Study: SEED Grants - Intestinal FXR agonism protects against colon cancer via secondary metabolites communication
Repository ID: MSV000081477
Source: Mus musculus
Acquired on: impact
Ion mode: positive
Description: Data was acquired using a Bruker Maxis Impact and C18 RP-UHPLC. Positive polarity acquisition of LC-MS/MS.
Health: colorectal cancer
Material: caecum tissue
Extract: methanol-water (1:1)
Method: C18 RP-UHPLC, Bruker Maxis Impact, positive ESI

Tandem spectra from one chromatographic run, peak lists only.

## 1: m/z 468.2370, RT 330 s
[84.0814 : 3 / 101.0569 : 2 / 132.9919 : 3 / 183.1026 : 12 / 183.1439 : 3 / 184.0728 : 4 / 196.1092 : 7 / 197.1166 : 100 / 198.1214 : 19 / 210.9795 : 2 / 212.9759 : 3 / 263.9750 : 2 / 271.2053 : 2 / 272.9624 : 2 / 281.1285 : 3 / 324.9619 : 2 / 328.9367 : 2 / 334.8723 : 2 / 336.0347 : 3 / 339.1487 : 3 / 368.8991 : 3 / 383.0125 : 2 / 394.9647 : 2 / 408.2057 : 2 / 409.1624 : 4 / 468.2307 : 3]

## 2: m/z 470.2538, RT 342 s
[182.0943 : 2 / 183.1015 : 10 / 184.1060 : 2 / 196.1108 : 8 / 197.1174 : 100 / 198.1206 : 19 / 199.1238 : 1 / 470.2536 : 3]

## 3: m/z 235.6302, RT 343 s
[118.0643 : 2 / 129.0680 : 1 / 131.0703 : 1 / 146.0608 : 3 / 147.0440 : 3 / 159.0651 : 2 / 162.0554 : 1 / 163.0630 : 4 / 164.0654 : 1 / 165.0698 : 1 / 166.0759 : 4 / 167.0808 : 1 / 168.0798 : 2 / 169.0880 : 5 / 170.0956 : 1 / 171.1012 : 1 / 174.0542 : 1 / 180.0888 : 2 / 181.0875 : 6 / 182.0934 : 12 / 183.1014 : 100 / 184.1053 : 16 / 196.1106 : 3 / 197.1170 : 34 / 198.1203 : 9 / 218.0800 : 1]

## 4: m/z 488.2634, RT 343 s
[159.0586 : 3 / 161.0003 : 2 / 178.0784 : 2 / 183.0999 : 5 / 184.0853 : 3 / 184.1040 : 4 / 185.0129 : 2 / 196.1091 : 9 / 197.1160 : 100 / 198.1202 : 13 / 199.1222 : 3 / 211.0959 : 30 / 212.1019 : 12 / 212.1385 : 5 / 217.0897 : 2 / 223.1282 : 2 / 235.0763 : 3 / 249.1029 : 3 / 253.0862 : 3 / 263.9297 : 3 / 289.1396 : 2 / 300.0982 : 3 / 363.1589 : 2 / 381.0316 : 3 / 389.2474 : 2 / 412.0081 : 2 / 470.2490 : 8 / 472.2369 : 2]

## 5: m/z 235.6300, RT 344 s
[91.0575 : 5 / 94.0848 : 4 / 117.9783 : 4 / 128.0463 : 4 / 131.0511 : 4 / 133.0650 : 5 / 135.8722 : 4 / 139.0348 : 3 / 140.9509 : 5 / 141.0673 : 4 / 147.0437 : 6 / 148.0859 : 5 / 154.0702 : 6 / 162.0533 : 12 / 166.0770 : 9 / 171.1031 : 8 / 174.0567 : 6 / 176.0537 : 4 / 177.0826 : 3 / 181.0892 : 18 / 182.0948 : 35 / 183.1017 : 100 / 184.1081 : 20 / 186.1149 : 5 / 197.0383 : 5 / 197.1195 : 20 / 198.1170 : 11 / 219.1019 : 4]

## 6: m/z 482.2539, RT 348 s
[104.1059 : 2 / 160.0286 : 2 / 171.0296 : 2 / 181.0428 : 2 / 184.0763 : 2 / 193.9813 : 2 / 196.1089 : 6 / 197.0737 : 2 / 197.1171 : 58 / 198.1201 : 11 / 199.1266 : 4 / 210.1261 : 8 / 211.1331 : 100 / 211.2049 : 2 / 212.1388 : 20 / 223.1438 : 2 / 229.1096 : 2 / 260.1293 : 2 / 263.1598 : 3 / 276.1715 : 3 / 277.1526 : 2 / 277.1817 : 2 / 302.0999 : 2 / 304.1638 : 2 / 465.2556 : 2 / 467.2305 : 3 / 468.2326 : 3 / 482.2538 : 43]

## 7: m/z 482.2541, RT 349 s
[140.0634 : 2 / 167.0880 : 2 / 173.9174 : 3 / 190.9593 : 2 / 195.1049 : 3 / 196.1111 : 15 / 197.1173 : 100 / 198.1183 : 7 / 210.1249 : 5 / 211.1324 : 99 / 212.0983 : 2 / 212.1380 : 18 / 220.0275 : 4 / 225.1129 : 3 / 250.1166 : 3 / 257.9406 : 2 / 276.1772 : 3 / 296.0906 : 3 / 346.8697 : 2 / 357.2256 : 2 / 396.9995 : 2 / 400.8958 : 3 / 412.8488 : 2 / 436.8673 : 2 / 464.2551 : 4 / 466.1956 : 2 / 468.2335 : 3 / 482.2559 : 32]

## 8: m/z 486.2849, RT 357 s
[179.0907 : 2 / 196.1107 : 10 / 197.1172 : 100 / 198.1208 : 13 / 210.1266 : 2 / 211.1325 : 47 / 212.1375 : 8 / 360.1806 : 1 / 471.2603 : 4 / 472.2711 : 1 / 486.2848 : 52]

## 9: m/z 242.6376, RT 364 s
[83.0864 : 2 / 106.0735 : 2 / 122.0655 : 2 / 134.0612 : 2 / 135.0687 : 2 / 146.0584 : 2 / 147.0416 : 2 / 160.0747 : 2 / 162.0555 : 2 / 163.0629 : 6 / 164.0622 : 1 / 166.0787 : 2 / 167.0927 : 2 / 168.0908 : 1 / 180.0799 : 2 / 181.0883 : 2 / 182.0940 : 5 / 183.1043 : 7 / 184.1081 : 2 / 195.1017 : 3 / 196.1113 : 8 / 197.1173 : 100 / 198.1201 : 18 / 199.1283 : 2 / 200.0802 : 2 / 211.1332 : 12 / 212.1374 : 2 / 214.1175 : 1]

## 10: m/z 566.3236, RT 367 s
[86.0972 : 2 / 104.1056 : 15 / 105.0979 : 2 / 109.0771 : 2 / 119.0873 : 2 / 124.9991 : 4 / 179.0863 : 1 / 180.9503 : 1 / 184.0725 : 100 / 185.0768 : 4 / 198.9630 : 1 / 201.1371 : 2 / 216.9806 : 2 / 240.8830 : 1 / 258.1035 : 3 / 262.0513 : 1 / 270.9606 : 1 / 286.9930 : 2 / 300.2592 : 1 / 337.2581 : 1 / 385.2622 : 2 / 422.1648 : 1 / 438.0844 : 2 / 446.7423 : 1 / 455.1790 : 1 / 505.2447 : 2 / 548.2982 : 3 / 566.3174 : 14]

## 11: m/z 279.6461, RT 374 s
[86.0977 : 11 / 98.9848 : 7 / 104.1080 : 11 / 112.9891 : 11 / 118.9219 : 9 / 124.9990 : 49 / 131.0036 : 15 / 136.9292 : 19 / 149.0105 : 9 / 151.0145 : 5 / 154.9392 : 9 / 162.9460 : 20 / 163.0160 : 7 / 165.0062 : 13 / 172.9515 : 29 / 180.9563 : 11 / 181.0240 : 12 / 184.0727 : 100 / 185.0754 : 9 / 190.9612 : 62 / 192.9583 : 7 / 198.9679 : 13 / 208.9716 : 14 / 210.9716 : 8 / 216.9790 : 32 / 228.9768 : 10 / 234.9838 : 8 / 240.0997 : 14]

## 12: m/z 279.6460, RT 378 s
[104.1078 : 37 / 112.9889 : 9 / 118.9188 : 6 / 124.9998 : 37 / 131.0002 : 9 / 136.9293 : 21 / 139.0321 : 8 / 147.1189 : 5 / 149.0100 : 27 / 154.9431 : 7 / 162.9455 : 28 / 167.0227 : 16 / 172.9490 : 10 / 180.9571 : 12 / 181.0222 : 8 / 184.0720 : 100 / 185.0732 : 9 / 190.9615 : 76 / 192.9538 : 11 / 198.9661 : 21 / 210.9666 : 9 / 214.9555 : 5 / 216.9759 : 69 / 228.9779 : 21 / 240.1012 : 7 / 244.0238 : 5 / 246.9867 : 6 / 257.1091 : 6]

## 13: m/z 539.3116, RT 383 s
[104.1054 : 20 / 109.1011 : 4 / 123.1161 : 3 / 137.0158 : 3 / 146.0528 : 3 / 146.9800 : 4 / 184.0729 : 18 / 221.2239 : 4 / 241.0970 : 4 / 264.1408 : 4 / 287.0999 : 3 / 302.0052 : 4 / 315.0149 : 3 / 337.1118 : 3 / 337.2715 : 17 / 357.1478 : 4 / 357.1701 : 4 / 386.7339 : 3 / 413.1069 : 3 / 439.2242 : 4 / 441.9131 : 3 / 463.2191 : 3 / 483.2475 : 100 / 484.2495 : 10 / 491.2892 : 4 / 502.3504 : 4 / 520.3390 : 7 / 539.3085 : 3]

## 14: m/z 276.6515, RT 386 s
[104.1089 : 29 / 112.9909 : 12 / 118.9185 : 8 / 125.0010 : 77 / 132.0206 : 10 / 136.9268 : 15 / 154.9388 : 43 / 162.9480 : 22 / 167.0205 : 12 / 170.9121 : 17 / 171.0109 : 9 / 172.9511 : 39 / 180.9560 : 11 / 181.0240 : 31 / 184.0728 : 100 / 188.9249 : 10 / 190.9610 : 75 / 198.9328 : 9 / 198.9699 : 21 / 208.9712 : 12 / 210.9700 : 8 / 213.9532 : 20 / 216.9776 : 53 / 226.9390 : 10 / 240.1016 : 34 / 242.0653 : 10 / 249.9757 : 10 / 258.0429 : 11]

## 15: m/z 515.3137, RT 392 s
[86.0977 : 2 / 104.1074 : 22 / 146.9814 : 14 / 164.9930 : 1 / 176.9911 : 1 / 184.0725 : 4 / 216.9778 : 4 / 239.2356 : 1 / 240.0982 : 3 / 254.9922 : 1 / 296.9464 : 1 / 313.2735 : 25 / 314.2759 : 2 / 316.9498 : 1 / 334.9604 : 1 / 415.2207 : 3 / 419.2592 : 1 / 437.1979 : 1 / 449.1965 : 2 / 459.2480 : 100 / 460.2521 : 5 / 467.2077 : 2 / 478.2619 : 2 / 478.3289 : 9 / 479.3305 : 3 / 485.7771 : 2 / 515.3136 : 3]

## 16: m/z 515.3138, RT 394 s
[86.0979 : 1 / 104.1075 : 30 / 146.9819 : 11 / 162.9467 : 1 / 164.9911 : 1 / 176.9903 : 1 / 180.9543 : 1 / 181.0254 : 1 / 184.0732 : 5 / 198.9672 : 1 / 216.9771 : 4 / 228.9796 : 1 / 240.0981 : 4 / 273.0035 : 1 / 296.9435 : 1 / 313.2731 : 26 / 314.2748 : 3 / 334.9589 : 2 / 415.2215 : 3 / 449.1965 : 2 / 459.2482 : 100 / 460.2488 : 7 / 467.2096 : 2 / 478.2607 : 1 / 478.3288 : 10 / 479.3320 : 4 / 485.7773 : 3 / 515.3116 : 3]

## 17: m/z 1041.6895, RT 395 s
[104.1082 : 28 / 146.9799 : 8 / 184.0720 : 100 / 459.2467 : 28 / 460.2479 : 9 / 478.3345 : 4 / 479.3286 : 4 / 485.2651 : 30 / 486.2676 : 3 / 496.3389 : 69 / 497.3428 : 12 / 498.2288 : 3 / 498.3412 : 5 / 518.3196 : 87 / 519.3270 : 22 / 520.3391 : 10 / 522.3528 : 42 / 523.3603 : 11 / 528.3408 : 3 / 544.3388 : 67 / 545.3427 : 17 / 546.3553 : 58 / 547.3596 : 21 / 685.3517 : 3 / 725.5673 : 5 / 1013.6624 : 3 / 1039.6628 : 18 / 1041.6875 : 23]

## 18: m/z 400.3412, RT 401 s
[83.0797 : 4 / 85.0291 : 41 / 86.0339 : 4 / 95.0889 : 5 / 98.9895 : 5 / 121.0656 : 5 / 124.1191 : 4 / 140.9833 : 5 / 144.0993 : 24 / 145.1016 : 5 / 149.0122 : 4 / 151.0475 : 5 / 162.1094 : 4 / 177.1635 : 4 / 184.0751 : 6 / 191.1151 : 4 / 216.9742 : 4 / 220.9903 : 4 / 239.0315 : 4 / 255.9997 : 5 / 271.2050 : 5 / 289.0327 : 6 / 296.2933 : 49 / 296.3600 : 5 / 297.2956 : 10 / 341.2688 : 18 / 342.2704 : 13 / 400.3442 : 100]

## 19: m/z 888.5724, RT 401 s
[104.1075 : 28 / 105.1179 : 2 / 146.9819 : 4 / 184.0738 : 2 / 339.2850 : 2 / 465.1300 : 1 / 485.2635 : 84 / 486.2681 : 23 / 487.2625 : 2 / 504.3572 : 1 / 522.3547 : 3 / 544.3361 : 100 / 545.3440 : 23 / 546.3422 : 5 / 627.5336 : 2 / 634.3759 : 1]

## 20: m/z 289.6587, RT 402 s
[104.1071 : 44 / 112.9922 : 16 / 124.9994 : 24 / 130.9994 : 9 / 136.9308 : 12 / 149.0110 : 17 / 154.9410 : 12 / 162.9458 : 22 / 167.0226 : 17 / 172.9535 : 9 / 180.9558 : 13 / 184.0730 : 100 / 188.9232 : 11 / 190.9611 : 27 / 196.9290 : 21 / 198.9650 : 17 / 214.9391 : 36 / 216.9780 : 35 / 228.9787 : 14 / 232.9521 : 11 / 234.9865 : 10 / 237.9919 : 33 / 240.0988 : 13 / 246.9895 : 11 / 252.9536 : 13 / 256.0023 : 42 / 273.0007 : 13 / 274.0107 : 15]

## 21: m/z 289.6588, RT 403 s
[104.1086 : 22 / 112.9893 : 8 / 124.9993 : 11 / 131.0009 : 10 / 136.9300 : 12 / 149.0100 : 21 / 163.0161 : 11 / 164.9842 : 9 / 167.0197 : 11 / 172.9528 : 8 / 178.9187 : 8 / 180.9548 : 8 / 184.0728 : 100 / 190.9628 : 18 / 196.9290 : 22 / 198.9650 : 8 / 206.9256 : 8 / 208.9715 : 7 / 214.9385 : 28 / 216.9770 : 22 / 231.9312 : 11 / 232.9505 : 9 / 237.9964 : 18 / 240.0335 : 7 / 240.0994 : 7 / 246.9885 : 8 / 252.9512 : 8 / 256.0008 : 33]

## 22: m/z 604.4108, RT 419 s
[103.0405 : 21 / 104.0429 : 7 / 113.0641 : 5 / 117.0691 : 5 / 136.0874 : 7 / 148.0711 : 5 / 155.0105 : 19 / 161.0927 : 9 / 165.0902 : 8 / 166.0878 : 8 / 173.0175 : 6 / 175.0972 : 14 / 177.1228 : 10 / 184.0751 : 6 / 205.1391 : 5 / 209.1172 : 11 / 247.2053 : 18 / 263.1452 : 5 / 279.1387 : 7 / 291.2327 : 22 / 299.0533 : 8 / 303.1238 : 5 / 333.2344 : 5 / 341.3047 : 100 / 342.3082 : 62 / 343.3074 : 17 / 461.2507 : 10 / 487.2737 : 10]

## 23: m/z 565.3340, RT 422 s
[104.1085 : 4 / 155.0728 : 1 / 170.0527 : 1 / 184.0702 : 3 / 213.0817 : 1 / 223.1245 : 1 / 227.1105 : 1 / 246.9949 : 2 / 283.9889 : 1 / 288.1272 : 1 / 291.1593 : 1 / 301.1243 : 2 / 310.3350 : 1 / 317.1237 : 1 / 340.2360 : 1 / 345.1565 : 1 / 477.2305 : 2 / 479.2211 : 2 / 480.2267 : 1 / 495.2371 : 1 / 497.7266 : 1 / 498.2412 : 1 / 498.7455 : 2 / 507.3309 : 7 / 520.2736 : 1 / 531.3361 : 1 / 563.3785 : 1 / 565.3329 : 100]

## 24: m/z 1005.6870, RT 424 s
[104.1063 : 2 / 146.9809 : 1 / 184.0726 : 100 / 185.0740 : 8 / 187.0835 : 1 / 299.1649 : 1 / 341.3030 : 1 / 487.2761 : 4 / 488.2815 : 1 / 506.3568 : 3 / 524.3698 : 55 / 525.3764 : 14 / 526.3657 : 2 / 546.3527 : 9 / 547.3531 : 2 / 562.3261 : 1 / 769.4731 : 1 / 775.1672 : 1 / 899.2972 : 1]

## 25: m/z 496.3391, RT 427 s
[104.1083 : 12 / 125.0031 : 9 / 125.0928 : 2 / 133.9294 : 4 / 149.1389 : 3 / 154.9400 : 3 / 170.8570 : 2 / 184.0713 : 100 / 185.0730 : 4 / 197.1176 : 3 / 216.0858 : 3 / 240.0987 : 2 / 249.9654 : 3 / 258.1102 : 4 / 291.1498 : 2 / 331.2172 : 3 / 380.2691 : 2 / 406.9133 : 2 / 478.2329 : 2 / 496.3359 : 14]

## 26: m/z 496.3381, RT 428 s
[86.1014 : 4 / 87.0990 : 4 / 98.9876 : 4 / 104.1054 : 14 / 125.0034 : 5 / 145.0657 : 3 / 169.0839 : 3 / 184.0710 : 100 / 184.1490 : 3 / 185.0757 : 12 / 190.9962 : 3 / 199.0352 : 4 / 202.9372 : 3 / 204.9201 : 3 / 210.9690 : 3 / 213.1145 : 3 / 213.1319 : 3 / 228.0868 : 4 / 241.0265 : 3 / 242.9099 : 4 / 259.1759 : 3 / 262.9107 : 3 / 313.2733 : 3 / 335.0937 : 3 / 337.2655 : 3 / 376.9720 : 3 / 447.1869 : 5 / 496.3450 : 4]

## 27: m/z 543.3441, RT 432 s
[86.0970 : 1 / 104.1074 : 21 / 146.9812 : 14 / 184.0724 : 3 / 216.9769 : 2 / 240.0988 : 2 / 341.3041 : 20 / 342.3055 : 2 / 443.2520 : 3 / 487.2784 : 100 / 488.2819 : 8 / 506.2882 : 1 / 506.3613 : 6 / 507.3629 : 2 / 513.8109 : 1 / 543.3406 : 2]

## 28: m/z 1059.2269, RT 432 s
[104.1071 : 22 / 105.1119 : 1 / 184.0728 : 24 / 185.0776 : 1 / 487.2788 : 26 / 488.2822 : 7 / 489.2823 : 1 / 506.3581 : 6 / 507.3616 : 3 / 524.3698 : 100 / 525.3751 : 33 / 526.3773 : 5 / 538.3862 : 3 / 546.3527 : 81 / 547.3550 : 23 / 548.3561 : 3 / 627.4672 : 2 / 1047.7324 : 17 / 1048.7390 : 11 / 1049.7413 : 4]

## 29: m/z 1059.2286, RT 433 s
[104.1070 : 20 / 105.1095 : 1 / 184.0726 : 21 / 185.0748 : 2 / 258.1063 : 1 / 341.2995 : 1 / 487.2784 : 32 / 487.3430 : 1 / 488.2795 : 5 / 506.3565 : 6 / 507.3607 : 4 / 524.3698 : 100 / 525.3745 : 27 / 526.3802 : 5 / 536.3668 : 1 / 538.3811 : 4 / 539.3809 : 2 / 540.3831 : 1 / 546.2952 : 1 / 546.3517 : 75 / 547.3561 : 21 / 548.3593 : 4 / 627.4705 : 3 / 1047.7335 : 16 / 1048.7402 : 11 / 1049.7272 : 3 / 1050.7582 : 1 / 1059.2350 : 3]

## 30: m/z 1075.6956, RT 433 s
[104.1071 : 19 / 184.0712 : 35 / 370.3705 : 2 / 487.2818 : 8 / 488.2795 : 9 / 489.2855 : 3 / 506.3652 : 8 / 507.3616 : 5 / 524.3705 : 100 / 525.3743 : 28 / 526.3788 : 5 / 538.3892 : 2 / 540.3878 : 2 / 546.3541 : 15 / 547.3558 : 23 / 548.3615 : 15 / 550.3808 : 8 / 551.3829 : 3 / 578.2819 : 2 / 580.2894 : 3 / 598.3249 : 2 / 679.3967 : 2 / 681.3854 : 2 / 1047.7169 : 2 / 1071.7272 : 4 / 1072.7198 : 3 / 1074.1753 : 3 / 1075.6964 : 10]

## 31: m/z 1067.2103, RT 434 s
[104.1073 : 26 / 184.0724 : 1 / 487.2770 : 37 / 488.2944 : 5 / 524.3741 : 3 / 538.3845 : 2 / 543.3399 : 1 / 546.3528 : 100 / 547.3537 : 17 / 548.3519 : 1 / 805.5278 : 1 / 982.5904 : 1 / 1067.1986 : 2]

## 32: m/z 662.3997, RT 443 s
[123.0400 : 2 / 133.0841 : 2 / 146.9836 : 2 / 157.1179 : 3 / 184.0710 : 16 / 196.1295 : 3 / 197.1414 : 6 / 214.1419 : 8 / 270.2887 : 3 / 289.9506 : 2 / 306.9839 : 2 / 314.2018 : 3 / 328.2326 : 2 / 336.1758 : 6 / 362.6842 : 2 / 387.2577 : 3 / 449.2572 : 2 / 459.2896 : 3 / 487.2842 : 3 / 488.2885 : 3 / 526.7822 : 3 / 535.3449 : 2 / 546.3634 : 3 / 549.3100 : 6 / 550.3133 : 2 / 568.5859 : 3 / 645.9617 : 3 / 662.3975 : 100]

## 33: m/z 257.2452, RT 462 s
[88.0728 : 52 / 115.9632 : 91 / 117.9529 : 44 / 130.1216 : 49 / 133.9702 : 49 / 136.0895 : 66 / 154.9747 : 42 / 155.9828 : 55 / 171.0027 : 53 / 198.0857 : 46 / 199.0952 : 45 / 206.9758 : 45 / 208.8804 : 71 / 210.8832 : 100 / 213.8884 : 43 / 214.8845 : 53 / 224.8961 : 40 / 226.8918 : 58 / 248.8932 : 48]

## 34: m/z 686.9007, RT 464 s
[82.9444 : 7 / 104.1054 : 7 / 126.0573 : 11 / 138.0534 : 16 / 144.0675 : 12 / 148.0431 : 7 / 153.0650 : 7 / 161.1288 : 7 / 167.0335 : 17 / 184.0750 : 34 / 186.0737 : 37 / 197.0447 : 14 / 197.1302 : 7 / 204.0865 : 41 / 232.0822 : 7 / 264.2708 : 100 / 265.2693 : 22 / 282.2828 : 13 / 294.2835 : 11 / 361.9969 : 7 / 374.0326 : 8 / 476.3132 : 8 / 502.4912 : 10 / 504.5137 : 10 / 520.5137 : 14 / 521.5127 : 23 / 557.2584 : 7 / 683.2121 : 8]

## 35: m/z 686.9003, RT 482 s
[95.0863 : 6 / 126.0537 : 22 / 138.0540 : 23 / 144.0638 : 10 / 184.0738 : 8 / 186.0737 : 26 / 197.0413 : 12 / 204.0864 : 33 / 205.0952 : 6 / 252.2660 : 9 / 264.2667 : 100 / 265.2720 : 22 / 272.0736 : 7 / 282.2751 : 13 / 290.0837 : 19 / 313.1136 : 12 / 369.1837 : 24 / 370.1876 : 5 / 504.5172 : 6 / 520.5093 : 18 / 521.5111 : 10 / 557.2147 : 9 / 613.2687 : 23 / 614.2733 : 10 / 669.3345 : 36 / 670.3353 : 17 / 671.3386 : 6 / 682.5566 : 7]

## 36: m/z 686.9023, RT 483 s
[121.0282 : 6 / 126.0543 : 11 / 138.0535 : 12 / 144.0640 : 13 / 168.0639 : 13 / 181.0248 : 12 / 184.0733 : 5 / 186.0763 : 22 / 197.0457 : 9 / 200.0568 : 7 / 204.0853 : 29 / 205.0919 : 8 / 206.0856 : 5 / 252.2667 : 10 / 264.2681 : 100 / 265.2742 : 12 / 282.2769 : 13 / 290.0845 : 19 / 313.1106 : 5 / 369.1859 : 13 / 502.4955 : 6 / 504.5186 : 6 / 520.5088 : 17 / 521.5127 : 9 / 613.2650 : 15 / 669.3329 : 16 / 671.3358 : 5 / 682.5746 : 11]

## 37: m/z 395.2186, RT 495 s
[116.9835 : 25 / 131.0006 : 20 / 143.0000 : 18 / 145.0156 : 20 / 148.9613 : 34 / 149.0096 : 18 / 156.9778 : 17 / 157.0158 : 16 / 158.9951 : 20 / 161.0085 : 16 / 163.0261 : 15 / 167.0373 : 16 / 170.9943 : 35 / 173.0094 : 27 / 174.9888 : 100 / 176.9861 : 25 / 177.0039 : 33 / 181.0495 : 18 / 185.0093 : 35 / 187.0238 : 17 / 189.0056 : 70 / 191.0009 : 35 / 191.0196 : 21 / 195.0645 : 15 / 203.0205 : 21 / 327.1604 : 25 / 349.1861 : 16 / 367.1979 : 28]

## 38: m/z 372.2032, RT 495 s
[116.9722 : 16 / 131.0006 : 19 / 143.0005 : 17 / 145.0156 : 17 / 148.9611 : 38 / 149.0073 : 18 / 157.0144 : 28 / 158.9936 : 24 / 161.0094 : 16 / 163.0186 : 14 / 170.9969 : 18 / 173.0082 : 48 / 174.9884 : 100 / 176.9874 : 30 / 181.0561 : 14 / 184.9827 : 14 / 185.0114 : 17 / 187.0063 : 15 / 189.0052 : 90 / 190.9989 : 24 / 195.0713 : 15 / 199.0253 : 17 / 203.0198 : 22 / 266.9974 : 23 / 285.0068 : 22 / 299.0633 : 22 / 311.1664 : 15 / 327.1590 : 29]

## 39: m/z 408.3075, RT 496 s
[94.0265 : 7 / 108.0416 : 4 / 116.9815 : 2 / 122.0568 : 5 / 127.0192 : 3 / 136.0710 : 6 / 138.0525 : 3 / 150.0892 : 10 / 152.0660 : 4 / 163.0186 : 2 / 164.1049 : 13 / 166.0833 : 3 / 174.9899 : 2 / 178.1203 : 37 / 189.0073 : 3 / 192.1338 : 12 / 194.1130 : 4 / 206.1504 : 13 / 207.1501 : 5 / 220.1634 : 2 / 236.1608 : 6 / 248.1608 : 8 / 250.1777 : 100 / 251.1793 : 14 / 266.1706 : 38 / 267.1806 : 5 / 313.2701 : 3 / 406.2924 : 3]

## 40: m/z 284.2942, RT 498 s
[91.0554 : 5 / 116.1083 : 11 / 130.1238 : 6 / 133.9709 : 5 / 134.9857 : 5 / 148.9535 : 5 / 157.9901 : 5 / 159.0660 : 4 / 175.1494 : 5 / 177.1591 : 5 / 181.1521 : 4 / 185.9853 : 4 / 186.1855 : 8 / 190.8708 : 9 / 200.8667 : 9 / 208.8881 : 7 / 213.8723 : 5 / 215.8957 : 5 / 216.1387 : 4 / 224.8832 : 7 / 226.8897 : 9 / 228.2452 : 4 / 230.8865 : 5 / 246.9071 : 5 / 254.1496 : 5 / 256.8963 : 9 / 282.2183 : 6 / 284.2923 : 100]

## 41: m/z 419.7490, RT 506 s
[124.9990 : 25 / 149.0090 : 13 / 153.9934 : 10 / 157.0109 : 13 / 161.0087 : 11 / 163.0146 : 47 / 169.0097 : 11 / 169.0307 : 17 / 170.9949 : 22 / 174.9932 : 19 / 176.9881 : 18 / 177.0220 : 11 / 181.0298 : 18 / 182.9952 : 12 / 184.0710 : 100 / 185.0156 : 17 / 189.0036 : 34 / 193.0299 : 11 / 199.0254 : 11 / 201.0126 : 17 / 203.0161 : 13 / 205.0179 : 11 / 209.0081 : 11 / 333.1478 : 21 / 334.1726 : 19 / 335.1645 : 35 / 337.1633 : 12 / 353.1741 : 10]

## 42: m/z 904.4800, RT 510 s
[104.1093 : 2 / 146.9781 : 3 / 176.1478 : 2 / 184.0722 : 10 / 283.0189 : 5 / 284.0212 : 3 / 284.9929 : 2 / 286.0077 : 2 / 289.9957 : 2 / 303.9818 : 4 / 305.9803 : 100 / 306.9803 : 13 / 307.9843 : 5 / 449.2661 : 2 / 483.2634 : 2 / 523.1074 : 2 / 587.2570 : 2 / 599.5187 : 4 / 600.5119 : 2 / 623.4948 : 2 / 624.2328 : 2 / 624.5019 : 2 / 626.2426 : 2 / 787.4688 : 2 / 804.5548 : 2 / 886.4543 : 2 / 902.4830 : 3 / 904.4746 : 38]

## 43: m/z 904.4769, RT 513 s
[104.1059 : 3 / 146.9818 : 3 / 153.1276 : 2 / 184.0725 : 10 / 197.1188 : 3 / 283.0210 : 5 / 284.0064 : 3 / 289.9801 : 2 / 303.9834 : 4 / 305.9809 : 100 / 306.9782 : 11 / 307.9779 : 5 / 481.2459 : 2 / 502.3267 : 3 / 599.5058 : 5 / 600.5308 : 2 / 619.4691 : 3 / 624.2408 : 3 / 624.4992 : 3 / 635.4492 : 3 / 707.5911 : 2 / 743.4307 : 2 / 743.4872 : 2 / 803.5505 : 2 / 815.3755 : 2 / 872.7461 : 2 / 887.4750 : 2 / 904.4711 : 39]

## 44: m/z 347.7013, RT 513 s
[124.1019 : 3 / 125.0004 : 2 / 176.9895 : 2 / 182.0944 : 5 / 194.0948 : 2 / 195.0593 : 2 / 196.1120 : 13 / 197.1170 : 100 / 198.1215 : 13 / 200.8578 : 2 / 210.1229 : 5 / 211.0994 : 2 / 211.1330 : 42 / 212.1018 : 3 / 212.1375 : 9 / 221.1307 : 3 / 226.1353 : 3 / 240.1253 : 2 / 244.1299 : 2 / 250.2538 : 3 / 272.8818 : 2 / 280.1504 : 2 / 313.1750 : 3 / 314.1709 : 3 / 332.6845 : 3 / 339.1444 : 4 / 340.1598 : 2 / 342.1902 : 3]

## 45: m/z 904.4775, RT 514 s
[95.0904 : 2 / 104.1077 : 2 / 133.9870 : 2 / 146.9821 : 3 / 175.1490 : 3 / 184.0729 : 8 / 283.0161 : 5 / 283.9909 : 3 / 303.9875 : 7 / 305.9813 : 100 / 306.9828 : 20 / 307.9844 : 4 / 323.0175 : 2 / 334.1534 : 2 / 448.3209 : 2 / 465.2568 : 2 / 502.3336 : 4 / 524.3029 : 2 / 600.5125 : 2 / 624.2332 : 2 / 635.4607 : 2 / 645.4899 : 3 / 677.0646 : 2 / 802.5432 : 2 / 804.5621 : 3 / 886.4644 : 2 / 902.4937 : 4 / 904.4742 : 33]

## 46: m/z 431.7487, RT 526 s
[86.0994 : 11 / 124.9986 : 37 / 140.9834 : 30 / 142.9809 : 19 / 158.9938 : 12 / 163.0135 : 92 / 166.9988 : 17 / 168.9825 : 12 / 170.9926 : 12 / 174.9913 : 21 / 179.0128 : 11 / 181.0232 : 20 / 182.9942 : 11 / 183.0312 : 11 / 184.0731 : 100 / 189.0061 : 52 / 191.0001 : 24 / 194.9955 : 12 / 201.0008 : 13 / 203.0054 : 11 / 209.0111 : 16 / 211.0068 : 12 / 223.0215 : 18 / 229.0378 : 12 / 249.0379 : 13 / 283.2633 : 17 / 419.2506 : 44 / 420.2654 : 14]

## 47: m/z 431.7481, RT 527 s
[86.0990 : 29 / 122.9738 : 11 / 125.0004 : 56 / 140.9834 : 34 / 142.9783 : 18 / 143.0028 : 18 / 154.9956 : 11 / 163.0141 : 85 / 166.9997 : 16 / 169.0144 : 15 / 172.9922 : 12 / 174.9879 : 20 / 181.0238 : 21 / 183.0287 : 13 / 184.0723 : 100 / 186.9890 : 14 / 189.0053 : 20 / 190.9978 : 29 / 193.0189 : 11 / 194.9927 : 12 / 201.0065 : 17 / 205.0185 : 15 / 209.0094 : 20 / 211.0225 : 15 / 215.0139 : 13 / 229.0369 : 12 / 382.1723 : 10 / 419.2556 : 38]

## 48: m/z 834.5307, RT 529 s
[146.9831 : 6 / 184.0731 : 100 / 185.0775 : 4 / 363.9831 : 5 / 365.9787 : 4 / 478.3283 : 45 / 479.3310 : 14 / 480.3380 : 3 / 491.2569 : 4 / 496.2339 : 7 / 498.2281 : 3 / 514.2446 : 4 / 550.3286 : 61 / 551.3324 : 20 / 552.3396 : 6 / 568.2298 : 4 / 623.5026 : 16 / 624.5018 : 9 / 625.5135 : 6 / 646.4875 : 7 / 647.4905 : 15 / 648.4944 : 6 / 771.4933 : 7 / 772.4807 : 7 / 773.4978 : 3 / 830.5566 : 9 / 831.5635 : 9 / 832.5780 : 6]

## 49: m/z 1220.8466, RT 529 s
[125.0039 : 1 / 146.9821 : 5 / 184.0728 : 100 / 185.0745 : 5 / 186.0794 : 2 / 496.3408 : 1 / 623.5002 : 5 / 645.4820 : 16 / 646.4933 : 7 / 647.4923 : 2 / 769.4773 : 19 / 770.4872 : 12 / 771.4850 : 3 / 772.4940 : 1 / 804.5440 : 2 / 806.5702 : 31 / 807.5709 : 18 / 808.5828 : 7 / 809.5822 : 1 / 828.5507 : 44 / 829.5546 : 26 / 830.5581 : 6 / 831.5529 : 1]

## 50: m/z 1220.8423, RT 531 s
[125.0012 : 2 / 125.9985 : 1 / 146.9834 : 2 / 147.9859 : 1 / 184.0720 : 100 / 185.0768 : 6 / 198.0848 : 3 / 257.0930 : 1 / 493.8601 : 1 / 622.4692 : 1 / 623.5009 : 3 / 624.4962 : 2 / 645.4872 : 18 / 646.4866 : 10 / 769.4781 : 21 / 769.9045 : 1 / 770.4828 : 13 / 771.4958 : 2 / 772.4899 : 2 / 804.5537 : 1 / 806.5737 : 23 / 807.5646 : 14 / 808.5767 : 5 / 828.5496 : 52 / 828.6549 : 2 / 829.5603 : 22 / 830.5583 : 6 / 982.6976 : 1]

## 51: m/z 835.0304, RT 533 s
[86.0979 : 4 / 89.0635 : 2 / 133.0860 : 2 / 163.0129 : 3 / 184.0726 : 100 / 185.0761 : 8 / 363.9836 : 5 / 365.9805 : 3 / 419.2481 : 4 / 478.3288 : 40 / 479.3314 : 10 / 480.3314 : 3 / 491.2549 : 3 / 496.2377 : 5 / 514.2416 : 3 / 550.3288 : 49 / 551.3304 : 18 / 552.3336 : 4 / 568.2418 : 2 / 623.5027 : 14 / 624.5124 : 6 / 647.4828 : 2 / 648.4897 : 3 / 649.5220 : 2 / 772.4941 : 4 / 831.5498 : 3 / 832.5800 : 5 / 835.0248 : 2]
